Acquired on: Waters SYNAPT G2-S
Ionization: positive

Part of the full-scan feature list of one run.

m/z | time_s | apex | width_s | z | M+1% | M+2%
467.205 | 769 | 7.4e2 | 23 | - | - | -
289.069 | 769 | 6.7e2 | 202 | - | - | -
285.132 | 769 | 3.6e2 | 146 | - | - | -
304.300 | 769 | 3.1e2 | 80 | - | - | -
221.166 | 769 | 3.0e2 | 23 | - | - | -
113.071 | 769 | 2.9e2 | 64 | - | - | -
398.241 | 769 | 2.7e2 | 28 | - | - | -
181.135 | 769 | 2.6e2 | 20 | - | - | -
120.081 | 769 | 2.2e2 | 116 | - | - | -
550.627 | 769 | 2.1e2 | 36 | - | - | -
179.064 | 772 | 1.3e3 | 252 | - | - | -
483.180 | 772 | 1.1e3 | 28 | - | - | -
103.076 | 772 | 4.0e2 | 100 | - | - | -
153.113 | 772 | 3.6e2 | 76 | - | - | -
817.669 | 772 | 2.3e2 | 23 | - | - | -
444.242 | 772 | 2.0e2 | 28 | - | - | -
406.175 | 772 | 1.6e2 | 16 | - | - | -
164.119 | 777 | 7.8e2 | 77 | - | - | -
400.218 | 777 | 3.5e2 | 52 | - | - | -
189.053 | 777 | 2.6e2 | 131 | - | - | -
505.167 | 777 | 2.5e2 | 123 | - | - | -
343.171 | 777 | 2.4e2 | 44 | - | - | -
166.109 | 780 | 5.0e2 | 92 | - | - | -
280.098 | 780 | 4.4e2 | 60 | - | - | -
150.128 | 780 | 3.6e2 | 87 | - | - | -
181.095 | 780 | 2.8e2 | 21 | - | - | -
231.101 | 780 | 2.6e2 | 28 | - | - | -
162.128 | 780 | 1.6e2 | 39 | - | - | -
152.119 | 785 | 7.2e2 | 223 | - | - | -
191.130 | 785 | 6.0e2 | 21 | - | - | -
147.092 | 785 | 4.6e2 | 84 | - | - | -
337.109 | 785 | 4.0e2 | 51 | - | - | -
227.126 | 785 | 3.9e2 | 84 | - | - | -
271.193 | 785 | 3.3e2 | 33 | - | - | -
187.145 | 788 | 5.9e2 | 28 | - | - | -
207.124 | 788 | 4.3e2 | 23 | - | - | -
178.099 | 788 | 3.9e2 | 32 | - | - | -
681.270 | 788 | 3.2e2 | 28 | - | - | -
241.178 | 788 | 2.8e2 | 25 | - | - | -
337.236 | 788 | 2.3e2 | 92 | - | - | -
146.981 | 793 | 2.6e3 | 28 | - | - | -
375.214 | 793 | 2.0e3 | 227 | 1 | 22 | 24
213.112 | 793 | 1.9e3 | 28 | - | - | -
361.147 | 793 | 1.8e3 | 68 | - | - | -
377.121 | 793 | 1.2e3 | 211 | - | - | -
100.113 | 793 | 1.1e3 | 20 | - | - | -
405.173 | 793 | 1.1e3 | 59 | - | - | -
107.061 | 793 | 1.0e3 | 15 | - | - | -
139.915 | 793 | 9.9e2 | 56 | - | - | -
110.072 | 793 | 9.7e2 | 20 | - | - | -
290.074 | 793 | 9.7e2 | 159 | - | - | -
331.209 | 793 | 7.7e2 | 59 | - | - | -
259.916 | 793 | 6.9e2 | 20 | - | - | -
123.941 | 793 | 6.7e2 | 20 | - | - | -
249.049 | 793 | 5.8e2 | 20 | - | - | -
479.851 | 793 | 5.8e2 | 28 | - | - | -
714.745 | 793 | 5.3e2 | 35 | - | - | -
783.747 | 793 | 4.9e2 | 23 | - | - | -
463.875 | 793 | 4.2e2 | 20 | - | - | -
366.139 | 793 | 3.9e2 | 25 | - | - | -
493.227 | 793 | 3.5e2 | 25 | - | - | -
305.158 | 793 | 3.2e2 | 40 | - | - | -
417.115 | 793 | 3.0e2 | 103 | - | - | -
259.118 | 793 | 2.9e2 | 25 | - | - | -
593.217 | 793 | 2.7e2 | 71 | - | - | -
371.163 | 797 | 2.5e3 | 20 | - | - | -
122.097 | 797 | 1.5e3 | 127 | - | - | -
189.114 | 797 | 1.3e3 | 28 | - | - | -
698.768 | 797 | 1.3e3 | 12 | - | - | -
403.111 | 797 | 1.1e3 | 12 | - | - | -
185.116 | 797 | 8.3e2 | 43 | - | - | -
178.123 | 797 | 8.3e2 | 15 | - | - | -
824.719 | 797 | 7.7e2 | 12 | - | - | -
206.886 | 797 | 7.7e2 | 28 | - | - | -
588.807 | 797 | 6.6e2 | 15 | - | - | -
634.878 | 797 | 5.8e2 | 12 | - | - | -
411.862 | 797 | 5.4e2 | 20 | - | - | -
548.820 | 797 | 5.4e2 | 20 | - | - | -
291.864 | 797 | 4.7e2 | 32 | - | - | -
631.114 | 797 | 4.6e2 | 20 | - | - | -
414.216 | 797 | 4.2e2 | 15 | - | - | -
637.249 | 797 | 4.0e2 | 28 | - | - | -
215.091 | 797 | 3.8e2 | 20 | - | - | -
154.098 | 797 | 3.7e2 | 23 | - | - | -
599.847 | 797 | 3.6e2 | 20 | - | - | -
194.119 | 800 | 2.8e3 | 20 | - | - | -
234.894 | 800 | 9.0e2 | 24 | - | - | -
164.082 | 800 | 7.2e2 | 17 | - | - | -
201.112 | 800 | 3.5e2 | 92 | - | - | -
101.987 | 805 | 8.6e2 | 17 | - | - | -
133.930 | 808 | 2.4e3 | 16 | - | - | -
133.064 | 808 | 1.4e3 | 25 | - | - | -
115.979 | 808 | 9.3e2 | 23 | - | - | -
138.963 | 808 | 9.1e2 | 28 | - | - | -
244.920 | 808 | 6.7e2 | 32 | - | - | -
254.893 | 808 | 4.9e2 | 23 | - | - | -
241.884 | 813 | 2.6e3 | 13 | - | - | -
108.962 | 813 | 2.6e3 | 16 | - | - | -
156.891 | 813 | 2.3e3 | 16 | - | - | -
213.889 | 813 | 2.1e3 | 13 | - | - | -
225.911 | 813 | 1.5e3 | 31 | - | - | -
197.917 | 813 | 1.5e3 | 13 | - | - | -
159.968 | 813 | 5.9e2 | 16 | - | - | -
202.896 | 813 | 5.7e2 | 16 | - | - | -
114.961 | 813 | 4.8e2 | 24 | - | - | -
116.975 | 817 | 1.5e3 | 31 | - | - | -
100.933 | 817 | 8.0e2 | 44 | - | - | -
139.965 | 817 | 6.6e2 | 33 | - | - | -
138.960 | 817 | 5.3e2 | 31 | - | - | -
307.860 | 821 | 1.5e3 | 83 | - | - | -
149.955 | 821 | 6.6e2 | 36 | - | - | -
277.892 | 821 | 4.6e2 | 36 | - | - | -
124.976 | 821 | 4.5e2 | 28 | - | - | -
347.819 | 821 | 4.0e2 | 44 | - | - | -
201.865 | 821 | 3.8e2 | 16 | - | - | -
247.892 | 825 | 1.5e3 | 63 | - | - | -
124.957 | 825 | 1.4e3 | 47 | - | - | -
111.969 | 825 | 1.3e3 | 39 | - | - | -
135.993 | 825 | 1.2e3 | 39 | - | - | -
392.815 | 825 | 1.2e3 | 28 | - | - | -
172.863 | 825 | 9.4e2 | 32 | - | - | -
260.888 | 825 | 7.8e2 | 36 | - | - | -
186.956 | 825 | 6.9e2 | 23 | - | - | -
217.860 | 825 | 6.4e2 | 44 | - | - | -
136.463 | 825 | 6.0e2 | 20 | - | - | -
196.410 | 825 | 5.5e2 | 32 | - | - | -
210.408 | 825 | 4.4e2 | 15 | - | - | -
375.853 | 825 | 4.3e2 | 24 | - | - | -
155.959 | 825 | 4.0e2 | 20 | - | - | -
185.893 | 825 | 3.3e2 | 36 | - | - | -
137.947 | 825 | 3.1e2 | 16 | - | - | -
270.885 | 825 | 2.8e2 | 33 | - | - | -
158.004 | 825 | 2.7e2 | 47 | - | - | -
157.898 | 825 | 2.2e2 | 43 | - | - | -
131.951 | 828 | 2.1e3 | 39 | - | - | -
201.888 | 828 | 1.9e3 | 41 | - | - | -
275.888 | 828 | 1.7e3 | 43 | - | - | -
145.930 | 828 | 1.5e3 | 36 | - | - | -
101.941 | 828 | 1.5e3 | 47 | - | - | -
279.864 | 828 | 1.3e3 | 55 | 1 | 25 | -
303.884 | 828 | 1.3e3 | 32 | - | - | -
197.911 | 828 | 1.1e3 | 39 | - | - | -
160.965 | 828 | 1.1e3 | 33 | - | - | -
234.863 | 828 | 1.0e3 | 39 | - | - | -
192.923 | 828 | 1.0e3 | 39 | - | - | -
219.898 | 828 | 8.8e2 | 36 | - | - | -
149.907 | 828 | 8.1e2 | 52 | - | - | -
201.956 | 828 | 7.6e2 | 47 | - | - | -
260.863 | 828 | 6.5e2 | 24 | - | - | -
152.923 | 828 | 5.0e2 | 47 | - | - | -
192.932 | 828 | 4.5e2 | 67 | - | - | -
348.887 | 828 | 4.3e2 | 23 | - | - | -
301.885 | 828 | 4.3e2 | 20 | - | - | -
174.878 | 828 | 4.2e2 | 31 | - | - | -
226.395 | 828 | 4.1e2 | 20 | - | - | -
289.914 | 828 | 3.8e2 | 47 | - | - | -
293.856 | 828 | 3.7e2 | 23 | - | - | -
112.979 | 828 | 3.3e2 | 51 | - | - | -
233.878 | 828 | 3.2e2 | 59 | - | - | -
269.875 | 828 | 3.1e2 | 36 | - | - | -
129.985 | 828 | 2.6e2 | 31 | - | - | -
168.916 | 828 | 2.4e2 | 55 | - | - | -
140.971 | 828 | 2.0e2 | 16 | - | - | -
114.972 | 833 | 2.7e3 | 55 | - | - | -
172.977 | 833 | 2.3e3 | 39 | 1 | 21 | -
276.884 | 833 | 1.3e3 | 39 | - | - | -
411.756 | 833 | 1.2e3 | 23 | - | - | -
218.868 | 833 | 1.1e3 | 32 | - | - | -
246.862 | 833 | 1.1e3 | 47 | - | - | -
194.929 | 833 | 8.5e2 | 67 | - | - | -
219.929 | 833 | 7.9e2 | 39 | - | - | -
322.889 | 833 | 7.5e2 | 39 | - | - | -
188.938 | 833 | 6.9e2 | 31 | - | - | -
453.784 | 833 | 5.8e2 | 28 | - | - | -
396.790 | 833 | 5.5e2 | 31 | - | - | -
150.915 | 833 | 5.3e2 | 60 | - | - | -
210.939 | 833 | 4.6e2 | 60 | - | - | -
197.901 | 833 | 3.4e2 | 78 | - | - | -
240.392 | 833 | 3.2e2 | 31 | - | - | -
206.948 | 833 | 2.8e2 | 23 | - | - | -
278.341 | 833 | 2.5e2 | 20 | - | - | -
425.781 | 833 | 2.3e2 | 28 | - | - | -
343.809 | 833 | 2.2e2 | 24 | - | - | -
192.949 | 836 | 1.8e3 | 55 | - | - | -
222.960 | 836 | 6.5e2 | 52 | - | - | -
177.902 | 836 | 5.2e2 | 52 | - | - | -
177.967 | 836 | 4.9e2 | 55 | - | - | -
238.936 | 836 | 4.6e2 | 31 | - | - | -
288.918 | 836 | 4.0e2 | 16 | - | - | -
173.870 | 836 | 4.0e2 | 31 | - | - | -
228.887 | 836 | 3.8e2 | 24 | - | - | -
224.907 | 836 | 3.7e2 | 31 | - | - | -
187.406 | 836 | 3.5e2 | 28 | - | - | -
280.866 | 836 | 3.1e2 | 28 | - | - | -
408.854 | 836 | 2.6e2 | 28 | - | - | -
217.896 | 836 | 2.2e2 | 55 | - | - | -
189.936 | 836 | 2.1e2 | 20 | - | - | -
274.890 | 836 | 2.0e2 | 44 | - | - | -
216.874 | 836 | 1.9e2 | 36 | - | - | -
367.827 | 841 | 9.0e2 | 39 | - | - | -
